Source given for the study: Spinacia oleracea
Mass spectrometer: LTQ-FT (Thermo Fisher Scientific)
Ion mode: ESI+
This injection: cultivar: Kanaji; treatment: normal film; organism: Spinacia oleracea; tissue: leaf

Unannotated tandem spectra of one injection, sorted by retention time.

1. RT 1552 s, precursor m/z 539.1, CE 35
ProductMz    INTENSITY
=========================
361.2        50.2
362.1        100.0
363.1        44.6

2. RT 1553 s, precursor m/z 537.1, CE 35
ProductMz    INTENSITY
=========================
361.1        100.0

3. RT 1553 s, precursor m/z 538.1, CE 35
ProductMz    INTENSITY
=========================
361.1        81.7
362.1        100.0

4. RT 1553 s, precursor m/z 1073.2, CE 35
ProductMz    INTENSITY
=========================
692.4        100.0

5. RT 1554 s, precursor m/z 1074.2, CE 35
ProductMz    INTENSITY
=========================
432.0        100.0
861.6        39.3
868.5        26.5
995.8        31.8
1026.1       42.1

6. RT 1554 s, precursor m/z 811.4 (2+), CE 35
ProductMz    INTENSITY
=========================
308.2        5.6
666.0        36.0
666.9        7.4
679.7        59.9
680.5        75.7
722.6        27.3
723.5        5.0
727.6        8.7
736.3        100.0
737.0        89.7
787.8        12.0
788.5        18.3
793.2        11.1
794.1        8.1
994.3        8.9
1065.4       15.1
1066.4       10.5
1164.4       32.5
1165.5       26.5
1166.5       7.9
1221.5       16.3
1222.5       12.6

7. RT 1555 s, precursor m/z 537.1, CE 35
ProductMz    INTENSITY
=========================
361.1        100.0

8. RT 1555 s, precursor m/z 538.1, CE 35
ProductMz    INTENSITY
=========================
361.1        87.5
362.1        100.0

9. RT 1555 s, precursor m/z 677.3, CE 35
ProductMz    INTENSITY
=========================
226.4        32.3
256.0        44.5
303.3        25.3
357.4        14.5
360.4        21.8
384.3        30.2
429.1        35.6
436.3        20.4
466.7        14.6
520.2        28.1
522.4        22.6
558.3        25.4
581.2        17.4
587.1        14.4
613.3        28.1
615.4        31.8
627.3        66.1
633.5        61.3
641.0        16.3
645.3        94.0
647.4        17.2
659.1        100.0

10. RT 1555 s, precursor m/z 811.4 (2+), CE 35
ProductMz    INTENSITY
=========================
666.3        28.0
679.7        32.5
680.4        46.8
722.7        18.0
723.5        4.8
727.5        4.9
728.2        5.7
736.6        100.0
737.4        25.7
788.1        16.5
789.1        7.3
793.1        7.7
794.0        6.3
994.4        4.7
995.4        4.5
1065.4       9.3
1066.5       5.1
1164.5       20.5
1165.5       14.4
1166.5       4.4
1221.4       11.3
1222.4       11.2

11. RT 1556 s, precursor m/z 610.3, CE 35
ProductMz    INTENSITY
=========================
195.1        18.9
236.2        10.3
365.3        14.0
366.3        4.5
368.2        10.3
397.2        100.0
398.3        23.5
436.2        12.4
448.2        98.5
449.2        21.9
577.2        22.4
578.2        9.0

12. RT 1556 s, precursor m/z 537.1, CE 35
ProductMz    INTENSITY
=========================
361.1        100.0

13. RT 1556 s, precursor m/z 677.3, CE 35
ProductMz    INTENSITY
=========================
217.8        5.0
302.5        6.6
305.0        6.8
321.5        8.7
361.3        7.1
417.4        5.5
429.5        5.0
510.7        7.9
522.5        21.6
554.3        4.5
559.4        9.2
601.3        7.1
619.4        17.7
627.1        16.3
633.5        4.2
645.1        16.3
659.0        100.0
663.3        4.6
664.8        19.3

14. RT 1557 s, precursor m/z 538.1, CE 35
ProductMz    INTENSITY
=========================
361.2        98.9
362.1        100.0

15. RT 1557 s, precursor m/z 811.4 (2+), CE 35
ProductMz    INTENSITY
=========================
666.0        19.8
666.9        5.1
671.5        4.8
680.1        62.2
681.0        11.3
722.7        17.3
736.6        100.0
737.6        18.5
787.9        7.1
788.5        11.3
793.2        6.8
793.8        4.1
1065.4       9.8
1066.4       8.3
1164.5       17.1
1165.5       14.3
1166.5       5.8
1221.5       7.9
1222.5       12.0

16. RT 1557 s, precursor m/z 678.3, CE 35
ProductMz    INTENSITY
=========================
341.3        16.8
342.3        19.4
364.5        64.8
384.3        11.5
394.5        23.0
401.2        22.2
417.3        22.2
422.9        15.9
462.9        33.1
491.8        28.3
520.3        34.5
521.3        17.7
523.8        24.9
530.5        23.8
548.2        30.2
559.1        22.0
635.4        16.8
642.3        53.2
646.5        53.9
659.1        28.5
660.1        100.0

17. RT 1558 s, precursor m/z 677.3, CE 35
ProductMz    INTENSITY
=========================
271.4        6.7
293.7        7.1
295.2        8.3
305.2        8.4
317.1        10.1
325.4        11.3
330.1        13.7
384.8        5.0
403.0        5.3
411.2        8.3
488.3        10.2
490.2        6.6
540.9        21.3
589.2        21.0
627.3        61.8
631.6        9.8
633.3        7.0
641.5        7.0
645.2        15.9
647.1        6.3
649.3        30.7
659.1        100.0

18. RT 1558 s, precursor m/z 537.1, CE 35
ProductMz    INTENSITY
=========================
361.1        100.0

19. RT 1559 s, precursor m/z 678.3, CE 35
ProductMz    INTENSITY
=========================
264.1        12.8
325.7        19.3
339.2        15.5
357.4        44.1
443.7        12.8
468.7        22.0
484.0        23.3
519.5        93.8
521.2        22.0
522.8        48.0
567.0        23.3
583.4        18.0
609.9        40.6
629.7        14.4
631.7        15.5
645.0        55.8
646.2        82.5
659.6        18.1
660.3        100.0

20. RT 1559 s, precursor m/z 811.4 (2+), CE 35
ProductMz    INTENSITY
=========================
666.1        24.6
666.9        4.7
680.0        69.6
680.9        13.8
722.3        5.8
723.0        14.3
727.7        5.2
736.6        100.0
737.5        19.8
787.8        4.9
788.6        12.1
793.0        8.2
1065.3       7.6
1066.3       6.8
1164.5       18.1
1165.5       14.8
1166.5       5.0
1221.4       9.3
1222.5       9.7

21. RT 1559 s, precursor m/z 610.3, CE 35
ProductMz    INTENSITY
=========================
195.1        18.2
236.2        7.5
365.3        12.7
366.3        5.2
368.2        13.0
397.2        94.0
398.2        26.6
436.1        11.8
448.2        100.0
449.3        23.6
577.2        24.2
578.3        8.9

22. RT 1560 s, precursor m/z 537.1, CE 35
ProductMz    INTENSITY
=========================
361.1        100.0

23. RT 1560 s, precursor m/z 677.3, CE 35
ProductMz    INTENSITY
=========================
301.3        5.8
303.3        5.4
316.9        5.3
390.7        8.9
429.7        12.1
454.2        6.3
464.3        8.3
475.0        7.0
492.2        11.6
505.2        6.5
506.5        5.1
522.3        12.5
559.2        5.3
560.3        5.3
581.9        11.9
586.0        7.0
609.4        8.5
627.3        12.3
635.3        18.4
641.4        26.5
645.2        86.3
659.0        100.0

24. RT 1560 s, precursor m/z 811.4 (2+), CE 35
ProductMz    INTENSITY
=========================
308.2        4.3
666.0        30.1
667.0        8.5
680.0        92.5
681.0        22.8
722.4        15.6
723.0        16.5
727.6        8.2
736.3        82.3
737.0        100.0
787.8        8.2
788.5        15.8
793.1        9.9
794.0        6.2
994.4        6.6
1065.4       12.3
1066.4       11.0
1164.5       28.1
1165.5       27.6
1166.6       6.1
1221.5       17.7
1222.5       12.4

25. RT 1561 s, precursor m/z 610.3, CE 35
ProductMz    INTENSITY
=========================
195.2        17.5
236.2        9.6
365.2        14.2
366.3        5.1
368.2        9.6
397.2        100.0
398.2        24.5
436.1        13.1
448.2        87.9
449.3        24.5
577.2        21.8
578.2        7.1

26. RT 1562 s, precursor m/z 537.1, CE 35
ProductMz    INTENSITY
=========================
361.2        100.0

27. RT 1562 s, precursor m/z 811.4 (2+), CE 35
ProductMz    INTENSITY
=========================
665.8        12.1
666.5        15.8
680.1        66.8
681.0        13.2
722.6        14.9
723.3        4.6
727.7        6.0
736.6        100.0
737.4        15.3
788.1        16.7
788.9        4.7
793.1        8.2
794.0        4.9
994.3        5.9
1065.4       8.3
1066.4       6.3
1164.5       17.6
1165.5       15.6
1166.5       4.7
1221.4       8.4
1222.4       8.8

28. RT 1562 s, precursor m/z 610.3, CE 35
ProductMz    INTENSITY
=========================
195.1        15.8
236.2        9.5
365.2        13.2
366.2        5.4
368.2        11.3
397.2        99.5
398.3        28.1
436.1        11.1
448.2        100.0
449.2        23.1
577.2        23.4
578.3        8.0

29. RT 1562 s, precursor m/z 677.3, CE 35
ProductMz    INTENSITY
=========================
303.4        13.4
461.9        4.5
465.7        4.5
480.6        9.1
494.4        11.1
506.0        6.2
522.3        8.3
585.0        5.2
586.2        5.5
594.3        5.9
595.7        5.7
602.7        4.2
609.4        4.9
627.2        71.7
641.1        8.4
644.6        17.8
645.2        100.0
659.2        80.9

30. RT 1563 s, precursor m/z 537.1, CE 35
ProductMz    INTENSITY
=========================
361.1        100.0

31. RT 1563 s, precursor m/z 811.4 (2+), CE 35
ProductMz    INTENSITY
=========================
665.8        12.7
666.5        14.5
680.1        69.5
681.0        12.2
722.6        16.7
723.5        5.3
728.1        4.3
736.6        100.0
737.5        18.3
788.2        15.5
793.2        6.0
794.0        5.0
1065.4       8.7
1066.4       5.9
1164.5       18.3
1165.5       15.9
1166.5       5.8
1221.5       9.5
1222.5       8.9

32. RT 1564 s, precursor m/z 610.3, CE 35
ProductMz    INTENSITY
=========================
174.1        4.3
195.1        15.6
224.1        4.3
236.2        10.1
365.2        13.4
366.3        4.8
368.1        9.1
397.2        95.9
398.3        22.4
436.2        12.0
448.2        100.0
449.3        21.0
577.2        21.3
578.2        10.3

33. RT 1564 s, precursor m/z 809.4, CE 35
ProductMz    INTENSITY
=========================
479.4        6.9
492.1        10.0
538.4        11.4
549.3        12.9
664.9        18.5
679.0        53.7
680.3        43.3
681.5        12.6
682.7        8.4
686.2        5.8
697.3        26.0
698.3        10.7
721.7        8.7
735.2        40.5
735.9        5.2
749.2        6.9
780.3        100.0
781.3        27.3
786.8        10.2
790.3        17.2
791.3        37.6
792.2        8.1

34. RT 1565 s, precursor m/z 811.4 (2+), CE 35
ProductMz    INTENSITY
=========================
308.2        4.7
666.1        34.5
666.9        5.7
680.0        100.0
681.0        16.9
722.6        19.9
723.5        5.1
727.9        10.5
736.3        72.5
737.0        89.8
788.0        19.6
788.9        6.4
793.0        7.0
793.7        7.5
994.4        6.1
1065.4       13.4
1066.5       8.2
1164.5       23.7
1165.5       20.4
1166.6       5.6
1221.5       11.7
1222.5       12.6

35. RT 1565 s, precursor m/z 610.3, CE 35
ProductMz    INTENSITY
=========================
195.1        17.7
236.1        9.9
365.2        13.7
366.3        6.0
368.2        12.6
397.2        100.0
398.2        27.9
436.1        12.2
448.2        96.3
449.2        25.9
577.2        23.6
578.3        8.4
592.2        4.5

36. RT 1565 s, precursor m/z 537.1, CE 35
ProductMz    INTENSITY
=========================
361.1        100.0

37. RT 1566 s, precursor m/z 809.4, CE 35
ProductMz    INTENSITY
=========================
379.4        14.5
492.3        12.4
572.7        8.7
589.4        7.5
596.4        6.5
636.4        6.6
665.2        16.2
666.5        5.8
678.8        61.8
680.3        34.5
681.4        5.6
697.5        24.3
721.5        44.4
735.3        48.1
753.3        9.6
763.3        27.2
772.6        13.2
779.8        14.8
780.4        100.0
781.3        43.8
790.3        23.6
791.3        27.2

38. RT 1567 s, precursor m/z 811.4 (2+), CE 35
ProductMz    INTENSITY
=========================
666.1        33.2
679.8        70.8
680.5        60.1
722.6        28.0
723.5        7.6
727.7        10.9
736.2        92.5
737.0        100.0
738.0        4.4
787.8        14.2
788.5        19.4
793.2        9.0
793.9        6.1
994.4        8.6
995.5        4.5
1065.5       12.6
1066.4       8.3
1164.5       29.8
1165.5       21.8
1166.5       7.7
1221.5       18.6
1222.5       10.6

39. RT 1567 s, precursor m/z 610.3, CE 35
ProductMz    INTENSITY
=========================
195.1        19.6
236.2        8.1
365.2        14.3
366.2        5.7
368.2        11.2
397.2        100.0
398.2        23.6
436.1        13.9
448.2        96.6
449.2        23.6
577.2        23.3
578.3        8.8

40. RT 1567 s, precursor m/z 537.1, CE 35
ProductMz    INTENSITY
=========================
361.1        100.0

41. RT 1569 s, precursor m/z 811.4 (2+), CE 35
ProductMz    INTENSITY
=========================
666.0        19.9
667.0        5.1
680.0        66.7
680.9        8.9
722.4        8.6
723.0        12.7
727.7        6.3
736.6        100.0
737.4        19.1
788.0        13.3
793.5        9.2
994.5        4.3
1065.5       7.9
1066.4       5.5
1164.4       18.7
1165.5       16.7
1221.5       9.1
1222.5       8.8

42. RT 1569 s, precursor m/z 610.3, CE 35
ProductMz    INTENSITY
=========================
195.1        16.6
236.2        9.4
365.2        14.1
366.2        5.2
368.2        10.6
397.2        99.2
398.3        23.9
436.2        11.8
448.2        100.0
449.2        23.5
577.2        24.7
578.3        8.0

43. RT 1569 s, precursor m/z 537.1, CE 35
ProductMz    INTENSITY
=========================
361.1        100.0

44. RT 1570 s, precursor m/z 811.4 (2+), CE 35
ProductMz    INTENSITY
=========================
666.1        34.3
666.9        7.6
679.7        45.4
680.5        68.0
722.6        26.6
723.6        5.9
727.7        10.9
736.3        62.5
736.9        100.0
737.9        6.0
788.1        22.6
792.8        5.8
793.6        10.1
994.5        7.1
1065.4       10.3
1066.4       10.0
1164.5       26.4
1165.5       22.9
1166.6       6.2
1221.5       12.6
1222.4       12.0
1223.5       5.7

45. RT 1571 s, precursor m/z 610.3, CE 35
ProductMz    INTENSITY
=========================
195.3        18.5
236.2        9.9
365.2        14.5
366.2        6.0
368.2        11.5
397.2        100.0
398.2        26.3
436.2        12.8
448.2        100.0
449.2        24.4
577.2        24.4
578.3        10.0

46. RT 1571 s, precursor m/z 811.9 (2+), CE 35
ProductMz    INTENSITY
=========================
666.2        23.7
667.1        10.6
680.4        91.8
681.4        7.3
722.8        16.3
723.6        8.9
728.0        8.9
736.7        100.0
737.5        49.7
788.5        24.3
793.8        8.6
995.4        6.0
1065.4       5.4
1066.5       11.1
1067.5       4.2
1164.6       13.9
1165.5       23.1
1166.5       10.2
1221.5       4.8
1222.5       13.9
1223.5       6.6

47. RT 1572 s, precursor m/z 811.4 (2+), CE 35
ProductMz    INTENSITY
=========================
666.1        24.1
680.1        76.1
681.0        9.8
722.6        19.4
723.5        4.3
727.8        7.6
736.6        100.0
737.4        22.9
787.8        8.0
788.5        13.1
793.2        10.3
794.0        4.2
994.4        5.5
1065.4       10.7
1066.4       7.8
1164.4       21.6
1165.5       15.3
1166.5       5.6
1221.5       11.2
1222.6       9.1

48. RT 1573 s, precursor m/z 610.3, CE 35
ProductMz    INTENSITY
=========================
195.2        15.0
236.1        9.4
365.2        13.7
368.2        10.8
397.2        97.2
398.3        20.7
436.0        12.5
448.2        100.0
449.3        22.9
577.3        22.8
578.3        7.9

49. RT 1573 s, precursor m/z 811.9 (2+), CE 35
ProductMz    INTENSITY
=========================
666.2        20.7
666.8        10.0
680.2        61.5
680.9        40.0
722.8        20.2
723.5        12.1
727.7        5.3
728.7        6.8
736.8        100.0
737.4        68.1
788.6        22.2
793.7        8.4
995.4        4.8
1065.6       7.1
1066.4       9.7
1067.5       6.0
1164.4       8.7
1165.5       24.1
1166.5       12.4
1221.5       4.8
1222.5       13.3
1223.5       7.7

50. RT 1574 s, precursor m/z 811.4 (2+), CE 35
ProductMz    INTENSITY
=========================
666.2        28.7
667.2        5.1
680.1        96.1
681.0        19.7
722.6        24.9
723.4        5.2
728.5        6.4
736.3        50.7
737.0        100.0
787.7        8.5
788.3        11.3
789.2        7.3
793.2        9.9
794.0        5.4
994.4        6.0
1065.4       11.1
1066.4       11.1
1164.5       28.5
1165.5       23.7
1166.5       7.7
1221.6       11.7
1222.5       11.3

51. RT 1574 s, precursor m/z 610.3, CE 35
ProductMz    INTENSITY
=========================
195.2        19.5
236.2        9.8
365.2        16.3
366.2        5.3
368.1        11.2
397.2        100.0
398.3        22.7
436.1        13.2
448.2        99.2
449.2        25.9
577.2        19.8
578.2        9.9

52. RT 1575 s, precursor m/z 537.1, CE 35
ProductMz    INTENSITY
=========================
347.1        12.6
361.1        100.0

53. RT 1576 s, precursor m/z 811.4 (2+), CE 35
ProductMz    INTENSITY
=========================
666.0        28.0
666.9        4.7
680.1        68.9
680.9        16.4
722.3        8.3
723.0        15.5
727.6        6.5
728.5        4.2
736.6        100.0
737.5        17.8
788.1        17.9
793.1        5.8
793.9        5.1
994.4        5.0
1065.4       8.8
1066.3       6.4
1164.5       18.3
1165.5       16.0
1166.5       4.4
1221.5       10.0
1222.5       9.3

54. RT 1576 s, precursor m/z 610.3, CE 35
ProductMz    INTENSITY
=========================
195.1        16.5
236.2        10.2
365.2        12.6
366.2        6.2
368.2        11.8
397.2        97.7
398.2        25.3
436.1        11.1
448.2        100.0
449.3        22.2
577.2        24.1
578.3        8.4

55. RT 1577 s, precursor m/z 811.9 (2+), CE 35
ProductMz    INTENSITY
=========================
666.3        21.6
667.0        11.3
680.2        70.7
681.0        28.4
723.0        23.3
727.7        4.6
728.5        4.6
736.8        100.0
737.5        41.9
788.5        20.5
793.7        11.6
995.4        4.2
1065.4       5.9
1066.4       10.5
1164.5       10.6
1165.5       24.4
1166.5       9.4
1221.7       6.2
1222.6       12.1
1223.5       5.7

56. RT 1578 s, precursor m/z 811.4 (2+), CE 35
ProductMz    INTENSITY
=========================
666.1        30.5
666.9        7.2
680.1        100.0
680.9        12.8
722.6        24.6
723.4        4.3
727.7        11.5
736.2        67.8
737.0        83.0
788.1        24.3
793.6        11.4
994.4        7.3
995.3        4.1
1065.3       12.5
1066.4       6.9
1164.5       25.2
1165.5       19.5
1166.5       6.2
1221.5       12.9
1222.4       11.5

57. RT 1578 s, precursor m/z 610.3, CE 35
ProductMz    INTENSITY
=========================
195.1        15.7
236.2        9.1
365.2        12.8
366.2        4.6
368.2        10.9
397.2        93.7
398.2        23.0
436.1        12.8
448.1        100.0
449.2        20.2
577.2        23.4
578.3        6.4

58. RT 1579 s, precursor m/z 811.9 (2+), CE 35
ProductMz    INTENSITY
=========================
666.3        14.9
667.1        8.1
680.3        50.5
681.1        20.8
722.8        11.4
723.7        7.2
728.1        5.2
737.0        100.0
737.9        8.2
788.5        16.3
793.6        7.2
995.4        4.0
1065.4       5.1
1066.5       7.2
1164.5       7.1
1165.5       17.7
1166.5       7.1
1222.5       8.2
1223.5       5.6

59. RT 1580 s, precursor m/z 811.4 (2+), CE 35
ProductMz    INTENSITY
=========================
308.2        4.5
666.1        31.3
666.9        4.6
680.1        100.0
681.0        16.8
722.6        25.6
723.5        5.6
727.4        4.4
728.1        8.3
736.3        67.8
736.9        88.5
788.0        22.7
793.0        8.4
794.0        4.1
994.4        4.9
1065.4       13.5
1066.4       8.5
1164.5       29.6
1165.5       17.7
1166.4       5.2
1221.4       13.2
1222.5       11.9

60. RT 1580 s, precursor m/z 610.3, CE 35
ProductMz    INTENSITY
=========================
195.1        17.4
236.2        8.5
365.2        14.0
366.2        5.0
368.2        11.0
397.2        95.5
398.2        21.7
436.1        13.8
448.2        100.0
449.2        21.6
577.2        21.9
578.3        6.9
